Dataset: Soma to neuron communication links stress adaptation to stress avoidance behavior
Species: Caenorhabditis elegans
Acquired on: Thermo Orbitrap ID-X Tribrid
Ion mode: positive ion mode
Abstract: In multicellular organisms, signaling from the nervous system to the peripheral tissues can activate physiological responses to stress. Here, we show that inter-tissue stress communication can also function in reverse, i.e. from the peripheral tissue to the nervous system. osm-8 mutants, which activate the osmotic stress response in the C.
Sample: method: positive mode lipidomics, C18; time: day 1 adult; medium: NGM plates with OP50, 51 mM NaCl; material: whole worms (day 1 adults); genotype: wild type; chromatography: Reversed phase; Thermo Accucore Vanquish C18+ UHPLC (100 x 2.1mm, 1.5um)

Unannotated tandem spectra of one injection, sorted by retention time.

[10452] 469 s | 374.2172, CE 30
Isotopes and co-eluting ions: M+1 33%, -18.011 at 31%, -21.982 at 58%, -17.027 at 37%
   mass/charge      Abundance
       62.2709            826
       76.2285            799
       88.5305            886
       92.5121            796
      102.1278            999
      119.7779            777
      169.1458            727
      197.6966            703
      264.5680            699

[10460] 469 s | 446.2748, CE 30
   mass/charge      Abundance
       56.3575            513
       62.7968            586
       74.7056            522
       83.9226            569
       88.1119            999
      161.3481            538
      414.2940            516

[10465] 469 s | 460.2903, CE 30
   mass/charge      Abundance
      142.0866            329
      159.0658            999
      262.2719            402
      383.3161            473
      440.5340            361

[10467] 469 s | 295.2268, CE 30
   mass/charge      Abundance
       51.9595            979
       98.8682            999
      123.0816            829

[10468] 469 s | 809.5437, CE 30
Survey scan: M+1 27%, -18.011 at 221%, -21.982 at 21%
   mass/charge      Abundance
       86.0966            110
      120.9661            184
      164.0086            217
      184.0733            999
      185.0765            316
      186.0786            231
      360.8787             74
      623.5010            110
      668.4709            415

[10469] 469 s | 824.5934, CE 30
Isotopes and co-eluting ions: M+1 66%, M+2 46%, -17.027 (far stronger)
   mass/charge      Abundance
      184.0733            999
      185.0761             39

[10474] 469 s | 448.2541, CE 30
   mass/charge      Abundance
       50.8760            480
       78.6488            406
       88.1121            999
      121.3749            369
      124.9360            366
      203.5888            368
      243.3136            420
      373.2063            375

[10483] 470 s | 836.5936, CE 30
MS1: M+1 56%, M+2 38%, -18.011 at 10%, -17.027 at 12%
   mass/charge      Abundance
      184.0731            999
      185.0778             36

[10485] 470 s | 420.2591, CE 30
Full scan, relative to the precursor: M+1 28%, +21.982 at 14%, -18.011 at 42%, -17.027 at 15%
   mass/charge      Abundance
       87.6007            999
      101.3148            991
      101.8732            997

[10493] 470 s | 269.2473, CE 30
   mass/charge      Abundance
       74.0119            999
      162.1814            989
      165.0903            969
      235.7591            964
      262.7647            871

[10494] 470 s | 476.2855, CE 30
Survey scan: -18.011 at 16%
   mass/charge      Abundance
       60.9454            800
       99.0446            999
      117.1240            926
      153.8539            974
      162.0621            944
      378.8484            871

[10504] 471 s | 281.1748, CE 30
   mass/charge      Abundance
       73.9119            877
       75.2526            851
       84.0063            785
      135.1017            999

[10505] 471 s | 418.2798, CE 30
   mass/charge      Abundance
       99.0316            838
      212.8473            767
      242.2534            860
      302.7177            999

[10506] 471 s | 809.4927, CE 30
   mass/charge      Abundance
      157.1560             51
      173.1875             59
      184.0732            999
      185.0764            355
      186.0771            359
      265.1884             55
      370.2939             55
      668.4708            116

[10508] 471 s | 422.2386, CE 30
   mass/charge      Abundance
       57.2736            999
       95.4715            901
      101.9132            957
      244.8251            872

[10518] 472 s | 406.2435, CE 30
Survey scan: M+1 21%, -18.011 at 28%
   mass/charge      Abundance
       50.7510            897
       75.6721            879
      106.3464            915
      264.5323            961
      336.3909            999

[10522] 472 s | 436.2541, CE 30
   mass/charge      Abundance
       61.9881            483
      149.0230            999
      324.9333            522
      358.8642            596
      358.9888            586

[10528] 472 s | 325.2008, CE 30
   mass/charge      Abundance
       63.0857            816
       64.2436            835
       73.6177            753
       75.7764            892
       85.1987            971
       90.4264            999
       92.5830            825
      123.0801            925
      165.0419            819

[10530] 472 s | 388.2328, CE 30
   mass/charge      Abundance
       60.9844            819
       88.1122            999
      344.2541            830
      385.1460            802

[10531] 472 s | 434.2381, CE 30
   mass/charge      Abundance
       69.8850            839
       88.1119            999
       95.0066            773
      102.9214            684
      201.2339            629
      301.9553            717

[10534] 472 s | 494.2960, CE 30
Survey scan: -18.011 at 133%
   mass/charge      Abundance
       54.9546            999
       90.0998            916
      211.8663            932
      261.7244            840

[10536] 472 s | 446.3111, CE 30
   mass/charge      Abundance
       51.5769            999
       58.0102            942
       60.1048            942
      105.2994            935
      118.6565            972
      228.1358            920

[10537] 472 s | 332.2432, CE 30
   mass/charge      Abundance
       65.5807            880
       94.5322            995
      141.5334            996
      275.1436            999

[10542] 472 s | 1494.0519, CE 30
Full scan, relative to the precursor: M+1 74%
   mass/charge      Abundance
      184.0731            999
      184.0931             47
      190.0164             32
      728.5258             36
      766.5385             41

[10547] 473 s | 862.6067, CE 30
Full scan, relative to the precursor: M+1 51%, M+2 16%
   mass/charge      Abundance
      184.0732            999
      804.5542             49

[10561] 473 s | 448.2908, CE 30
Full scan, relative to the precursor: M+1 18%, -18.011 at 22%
   mass/charge      Abundance
       88.1123            999
       89.9926            417
      194.0957            497
      317.1840            529
      402.9235            471

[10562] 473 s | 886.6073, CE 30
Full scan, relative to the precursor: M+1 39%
   mass/charge      Abundance
      184.0738            999
      218.9072            195
      245.0216            209
      338.9742            264
      502.3311            248
      524.3105            240
      825.5087            297

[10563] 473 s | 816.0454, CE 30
   mass/charge      Abundance
       86.0963             55
      146.9816             59
      184.0732            999
      643.4677             33

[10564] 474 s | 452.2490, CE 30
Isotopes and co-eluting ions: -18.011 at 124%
   mass/charge      Abundance
       89.0594            819
      104.9514            721
      149.1726            753
      153.9717            999
      305.3626            903

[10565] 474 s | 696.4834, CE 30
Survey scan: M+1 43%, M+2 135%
   mass/charge      Abundance
       88.1672             41
      105.2878             42
      119.0854            999
      133.0645            102
      139.4228             41
      147.5270             49
      167.1725             39
      185.5893             44

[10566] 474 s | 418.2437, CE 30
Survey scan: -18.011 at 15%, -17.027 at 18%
   mass/charge      Abundance
       88.1118            999
      276.1332            796
      342.0557            765
      364.4914            914

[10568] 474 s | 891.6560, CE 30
   mass/charge      Abundance
      184.0732            999
      250.2395            476
      257.3827            552
      265.5722            433
      308.2571            430

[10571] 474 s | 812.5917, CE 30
   mass/charge      Abundance
      127.5053             58
      168.7851             59
      184.0730            999
      391.6001             65
      623.5026             74

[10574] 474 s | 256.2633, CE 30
   mass/charge      Abundance
       56.3297            178
       60.2531            168
       82.5760            184
      128.7656            180
      141.8490            166
      156.5891            181
      180.5071            171
      256.2643            999

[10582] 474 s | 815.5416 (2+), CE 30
   mass/charge      Abundance
      170.0580             66
      184.0732            999
      502.3298             65
      524.3151             41
      632.4754             79
      643.4701            149
      645.4889             41
      646.4914            139
      815.5412             45
      826.5366             76

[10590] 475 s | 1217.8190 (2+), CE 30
   mass/charge      Abundance
      184.0731            999
      502.3258            157
      524.3137             71
      643.4684            259
      644.4753            111
      767.4674            144
      768.4668             73
      804.5571            137
      826.5403            210
      827.5392             93

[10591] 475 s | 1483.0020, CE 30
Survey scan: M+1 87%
   mass/charge      Abundance
      184.0730            999
      185.0767             65
      197.1945             37
      810.8979             42
      830.2658             41
      908.9371             47

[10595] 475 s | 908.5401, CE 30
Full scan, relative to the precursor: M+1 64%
   mass/charge      Abundance
      146.9825            492
      184.0736            326
      348.8837            152
      459.0884            171
      643.4641            999
      767.4683            491
      826.5287            273
      876.1652            196

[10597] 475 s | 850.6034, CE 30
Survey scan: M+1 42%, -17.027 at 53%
   mass/charge      Abundance
      146.9823            188
      156.0857            129
      184.0733            999
      222.9757            130
      336.6595            149
      366.1604            135
      426.9491            130
      494.4798            143
      667.4723            505

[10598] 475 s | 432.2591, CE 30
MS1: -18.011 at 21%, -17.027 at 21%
   mass/charge      Abundance
      104.0968            999
      138.1303            928
      139.9816            912
      171.8260            795

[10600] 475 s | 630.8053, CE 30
   mass/charge      Abundance
       73.9152            837
       84.0803            999
      191.8358            909
      438.4431            896

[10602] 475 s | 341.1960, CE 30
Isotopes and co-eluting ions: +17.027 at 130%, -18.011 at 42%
   mass/charge      Abundance
       76.7767            733
      115.0377            712
      121.8021            720
      153.4894            724
      183.9928            999
      192.6268            880

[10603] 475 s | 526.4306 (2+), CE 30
   mass/charge      Abundance
      113.5860            436
      127.0539            395
      130.1216            390
      133.0863            999
      140.5522            393
      195.8848            403
      281.8193            466
      292.6879            407
      327.1996            772
      902.4544            395

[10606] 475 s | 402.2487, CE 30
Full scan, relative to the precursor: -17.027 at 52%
   mass/charge      Abundance
       77.9658            999
      142.9959            810
      161.8884            808
      314.7114            873

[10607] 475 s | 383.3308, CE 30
   mass/charge      Abundance
       50.0374            280
       61.6335            335
       93.1520            268
      119.1573            278
      383.3289            999

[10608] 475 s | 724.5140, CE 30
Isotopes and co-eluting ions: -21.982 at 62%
   mass/charge      Abundance
      119.0853            999
      222.1111            173
      267.9573            192
      275.1660            200
      387.7072            209
      583.4771            495
      638.5715            187

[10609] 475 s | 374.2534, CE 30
   mass/charge      Abundance
       50.5716            821
       79.3780            999

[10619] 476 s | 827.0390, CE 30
   mass/charge      Abundance
      146.9816            865
      184.0731            122
      337.2737             61
      465.2409             35
      621.4876            104
      622.4915             47
      643.4694            999
      644.4725            472
      767.4616            228
      768.4651            121

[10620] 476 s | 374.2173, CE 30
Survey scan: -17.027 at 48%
   mass/charge      Abundance
       60.5887            999
      100.3678            789
      101.5688            865
      167.4247            859
      185.5083            718
      185.9281            831

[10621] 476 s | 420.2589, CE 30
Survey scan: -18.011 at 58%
   mass/charge      Abundance
       71.8488            896
      166.6927            887
      270.7396            999

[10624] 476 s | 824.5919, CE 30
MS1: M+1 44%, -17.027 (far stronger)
   mass/charge      Abundance
      184.0732            999
      349.6610             58
      502.3325            137
      503.3327            106
      524.3204             82
      525.3159             91

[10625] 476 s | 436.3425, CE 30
   mass/charge      Abundance
       71.4050            999
      100.3887            902
      146.3202            852
      148.2540            979
      290.1693            865

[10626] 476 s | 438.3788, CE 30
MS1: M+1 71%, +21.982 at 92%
   mass/charge      Abundance
      238.2958            745
      239.1489            999
      364.2104            779
      389.8233            832

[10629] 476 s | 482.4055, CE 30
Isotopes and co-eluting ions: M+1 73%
   mass/charge      Abundance
       89.0596            941
      133.0861            999
      177.1131            888
      194.8116            777

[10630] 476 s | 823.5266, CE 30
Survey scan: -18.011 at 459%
   mass/charge      Abundance
       86.0964            391
      125.0008            179
      184.0726            999
      341.1830            185
      352.6553            210
      502.3297            870
      524.3162            640

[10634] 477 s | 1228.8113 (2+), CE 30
   mass/charge      Abundance
      193.9668             98
      358.6422            101
      456.0510            111
      621.4869            163
      643.4697            999
      644.4725            380
      767.4609            515
      768.4648            148
      826.5344            691
      827.5419            450

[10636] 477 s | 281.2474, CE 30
   mass/charge      Abundance
       60.2136            947
       80.3204            999
      101.8481            920
      160.3831            894
      164.9043            949
      218.9309            902
      226.5113            828

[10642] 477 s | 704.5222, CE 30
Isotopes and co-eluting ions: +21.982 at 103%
   mass/charge      Abundance
      139.3614            157
      184.0733            999
      194.7577            161
      262.8418            147
      280.4297            148
      552.7562            149

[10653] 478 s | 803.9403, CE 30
   mass/charge      Abundance
      184.0733            999

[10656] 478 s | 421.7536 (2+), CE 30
   mass/charge      Abundance
       99.1823            443
      103.0504            464
      166.5480            500
      341.1793            999
      382.3762            500
      502.3262            619
      826.1730            458

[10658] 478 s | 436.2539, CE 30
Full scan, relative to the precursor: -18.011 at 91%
   mass/charge      Abundance
       58.1489            999
       58.7297            994
       66.3829            985

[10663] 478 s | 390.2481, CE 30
   mass/charge      Abundance
       52.6429            214
       56.2237            207
       66.1025            216
       74.5424            224
      149.0235            999
      185.9877            212
      206.7247            243

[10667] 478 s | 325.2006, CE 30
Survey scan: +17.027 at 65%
   mass/charge      Abundance
      191.1507            816
      234.7668            930
      314.2667            999
      316.1427            894

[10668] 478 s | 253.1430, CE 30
   mass/charge      Abundance
       54.7490            934
      106.5043            858
      119.3187            999

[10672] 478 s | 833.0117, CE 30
   mass/charge      Abundance
      184.0732            999
      185.0765            248
      186.0777            100

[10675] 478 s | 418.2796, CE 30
   mass/charge      Abundance
       52.9264            999
       67.5478            979
      173.0083            988

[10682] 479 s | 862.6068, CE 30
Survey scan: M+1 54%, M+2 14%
   mass/charge      Abundance
      184.0732            999
      804.5482             51

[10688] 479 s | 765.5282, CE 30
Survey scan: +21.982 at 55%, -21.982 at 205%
   mass/charge      Abundance
      184.0733            999

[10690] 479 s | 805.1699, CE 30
   mass/charge      Abundance
       86.0963             31
      184.0733            999
      185.0765             44

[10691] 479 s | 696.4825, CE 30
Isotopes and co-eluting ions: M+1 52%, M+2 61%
   mass/charge      Abundance
       77.0928            618
      119.0855            999
      557.4598            912
      609.2643            573

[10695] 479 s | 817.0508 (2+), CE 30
   mass/charge      Abundance
      184.0732            999
      185.0766             44

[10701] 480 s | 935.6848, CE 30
   mass/charge      Abundance
      100.7202            108
      101.2605            115
      118.3342             96
      162.3144            104
      184.0733            999
      347.4328            112
      362.3546            101

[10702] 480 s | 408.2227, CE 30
   mass/charge      Abundance
       59.9721            978
      222.8366            833
      330.1240            999
      357.9841            885

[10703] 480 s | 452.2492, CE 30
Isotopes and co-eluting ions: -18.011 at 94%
   mass/charge      Abundance
       56.5332            646
       64.3024            758
      101.1207            707
      133.0858            999
      269.3975            788

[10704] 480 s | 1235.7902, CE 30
   mass/charge      Abundance
      166.0496            215
      184.0728            999
      502.3276            513
      524.3162            710
      525.3196            283
      718.5268            259
      976.6497            215
     1157.5504            222

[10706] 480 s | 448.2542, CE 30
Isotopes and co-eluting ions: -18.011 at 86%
   mass/charge      Abundance
       78.7665            744
       79.6586            999
       88.6535            849
      236.3167            741
      385.4904            693

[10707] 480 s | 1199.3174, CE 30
   mass/charge      Abundance
      146.9821             98
      184.0731            999
      185.0776             89
      326.2791             58
      524.3129            147
      643.4710            172
      896.7249             74

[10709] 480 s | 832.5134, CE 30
   mass/charge      Abundance
      124.9996             31
      184.0733            999
      185.0766            190
      186.0778             47

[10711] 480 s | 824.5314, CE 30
   mass/charge      Abundance
      184.0733            999
      211.2712             46
      302.8149             44
      502.3347             91
      503.3337             46
      524.3117             72
      525.3249             51
      550.8337             48
      646.7807             44

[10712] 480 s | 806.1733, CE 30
   mass/charge      Abundance
       86.0963             34
      184.0734            999
      185.0766            152

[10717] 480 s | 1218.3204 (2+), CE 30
   mass/charge      Abundance
      184.0733            999
      184.0933             76
      524.3179            155
      643.4681            220
      644.4734            138
      767.4673            163
      768.4581             92
      804.5605             80
      826.5341            173
      827.5405            143

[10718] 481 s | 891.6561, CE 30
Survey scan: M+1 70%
   mass/charge      Abundance
      144.7362            238
      172.3432            262
      179.7062            235
      184.0736            999
      284.1825            262
      385.5898            244
      549.9556            329

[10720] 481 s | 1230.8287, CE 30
   mass/charge      Abundance
      146.9817            307
      184.0728            999
      241.1914            159
      975.8007            179

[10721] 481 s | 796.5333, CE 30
   mass/charge      Abundance
       86.0966             65
       94.9652             51
      146.9817            109
      184.0733            999
      303.8966             57
      313.2714             59
      524.3093             72
      529.1316             56
      605.4598             98
      643.4708            107

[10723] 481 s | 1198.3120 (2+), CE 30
   mass/charge      Abundance
      184.0730            999
      524.3115            122
      605.4623             78
      643.4729            201
      644.4738            105
      766.5258             87
      767.4532             72
      804.5489            124
      826.5343            202
      827.5353             85

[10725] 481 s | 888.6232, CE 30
   mass/charge      Abundance
      119.3611            165
      184.0733            999
      532.0156            166

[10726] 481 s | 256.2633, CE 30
   mass/charge      Abundance
       54.4182            174
       55.2197            159
       56.6968            174
       63.4439            163
       82.0640            175
       84.7959            152
      256.2636            999

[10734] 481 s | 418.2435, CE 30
   mass/charge      Abundance
       56.0898            992
       59.1647            964
      103.9582            999
      161.4983            944

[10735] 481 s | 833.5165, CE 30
   mass/charge      Abundance
      125.0000             43
      184.0732            999
      185.0766            289
      186.0776            148

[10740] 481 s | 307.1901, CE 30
   mass/charge      Abundance
       54.4217            909
       58.2582            866
       75.6157            954
       91.8430            886
       92.0499            999
       92.8077            988
      100.4742            880
      104.6654            907
      158.5844            938
      187.8313            971

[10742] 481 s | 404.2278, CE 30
   mass/charge      Abundance
       54.6943            954
       58.8302            799
       67.5797            999
      214.4811            934
      267.3868            906
      274.2382            951
      292.7851            942

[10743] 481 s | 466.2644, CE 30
   mass/charge      Abundance
       63.0080            909
      101.8571            887
      379.1032            883
      398.9621            884
      410.2401            999

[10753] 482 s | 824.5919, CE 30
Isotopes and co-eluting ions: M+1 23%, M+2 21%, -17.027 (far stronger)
   mass/charge      Abundance
      184.0732            999
      406.8060             34
      502.3326             70
      524.3216             43
      766.5342             56

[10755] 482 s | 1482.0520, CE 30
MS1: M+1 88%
   mass/charge      Abundance
      184.0731            999
      716.5148             36
      766.5397             43

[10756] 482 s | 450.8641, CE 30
   mass/charge      Abundance
       61.3305            829
       62.9733            775
       63.4727            789
       65.9404            806
       69.7942            998
       96.6380            827
      223.6230            999

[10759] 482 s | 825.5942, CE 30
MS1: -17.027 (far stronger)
   mass/charge      Abundance
      146.9818            448
      184.0730            305
      337.2738             42
      487.2227             40
      621.4920             85
      643.4698            999
      643.6104             34
      767.4579            250

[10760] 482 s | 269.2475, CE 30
   mass/charge      Abundance
       53.0618            879
       59.4009            983
       78.5224            999
      145.8460            910

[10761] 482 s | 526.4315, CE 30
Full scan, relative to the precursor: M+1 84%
   mass/charge      Abundance
       75.0711            386
       89.0597            936
      121.8584            367
      133.0860            999
      148.8781            445

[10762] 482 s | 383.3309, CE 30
   mass/charge      Abundance
      141.9489            270
      173.9343            272
      242.2201            255
      383.3311            999

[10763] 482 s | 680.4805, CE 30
   mass/charge      Abundance
       81.2241            999
       88.1504            984
      106.4478            902
      501.3463            843

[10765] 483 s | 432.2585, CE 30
   mass/charge      Abundance
       88.0374            999
      252.0683            972
      265.8959            968
      350.2329            951

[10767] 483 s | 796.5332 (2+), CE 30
   mass/charge      Abundance
      184.0732            999
      524.3132            102
      583.4707             46
      605.4538            103
      606.4608             43
      643.4732            159
      644.4694             46
      729.4485             62
      767.4692             44
      826.5353             69

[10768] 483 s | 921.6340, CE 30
   mass/charge      Abundance
      184.0731            999
      300.0167             63
      301.0145             64
      445.3785             54
      524.3156            101
      804.5466             76

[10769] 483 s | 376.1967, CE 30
   mass/charge      Abundance
       53.0087            999
      119.0896            914
      122.1101            843
      223.9904            786

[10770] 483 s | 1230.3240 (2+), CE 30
   mass/charge      Abundance
      184.0733            999
     1742.6996            210

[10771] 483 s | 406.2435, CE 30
   mass/charge      Abundance
       50.8717            999
      107.8811            972
      111.4883            835
      121.4378            755
      144.1981            755
      188.4916            780
      298.6397            897

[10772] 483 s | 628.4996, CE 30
   mass/charge      Abundance
       72.8782            783
       73.9896            845
      133.0864            855
      402.7431            999

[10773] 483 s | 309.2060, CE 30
   mass/charge      Abundance
       63.6150            863
      152.6377            942
      258.0775            999

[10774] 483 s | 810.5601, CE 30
   mass/charge      Abundance
      184.0735            999
      186.0778            245
      316.9200            149
      433.6541            162
      518.9957            192

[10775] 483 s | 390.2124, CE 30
   mass/charge      Abundance
       51.5195            183
       63.5776            265
       67.6018            200
       81.6818            213
       83.7878            203
      141.6798            230
      149.0230            999
      233.0067            221

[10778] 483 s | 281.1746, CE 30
   mass/charge      Abundance
      146.1479            999
      270.3658            855

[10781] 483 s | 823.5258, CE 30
   mass/charge      Abundance
       86.0965            246
      123.9897            184
      184.0733            999
      324.6873            185
      351.3601            190
      502.3336            364
      524.3149            483
      672.9896            229
      686.0608            206

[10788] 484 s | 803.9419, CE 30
   mass/charge      Abundance
       86.0963             31
      184.0733            999

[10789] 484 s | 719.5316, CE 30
   mass/charge      Abundance
      104.9412            111
      184.0733            999
      185.0771            520
      186.0777            215
      258.2362            107
      272.2756            117
      592.0590            122

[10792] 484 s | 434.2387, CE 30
   mass/charge      Abundance
       59.3708            813
      126.6231            903
      130.5434            798
      163.5940            904
      166.9521            845
      178.2761            999
      381.1304            757
      422.7854            779

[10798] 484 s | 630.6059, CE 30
   mass/charge      Abundance
       66.6728            825
       81.6780            836
       87.7070            749
      101.3476            802
      107.2043            795
      130.7096            999
      202.1076            815

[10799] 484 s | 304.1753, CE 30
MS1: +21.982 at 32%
   mass/charge      Abundance
       57.3591            999
       65.6406            936
       84.2954            959
       87.4619            839
      200.1512            993

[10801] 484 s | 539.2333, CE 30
   mass/charge      Abundance
      218.0947            999
      232.7384            845
      322.2670            958
      390.8618            928
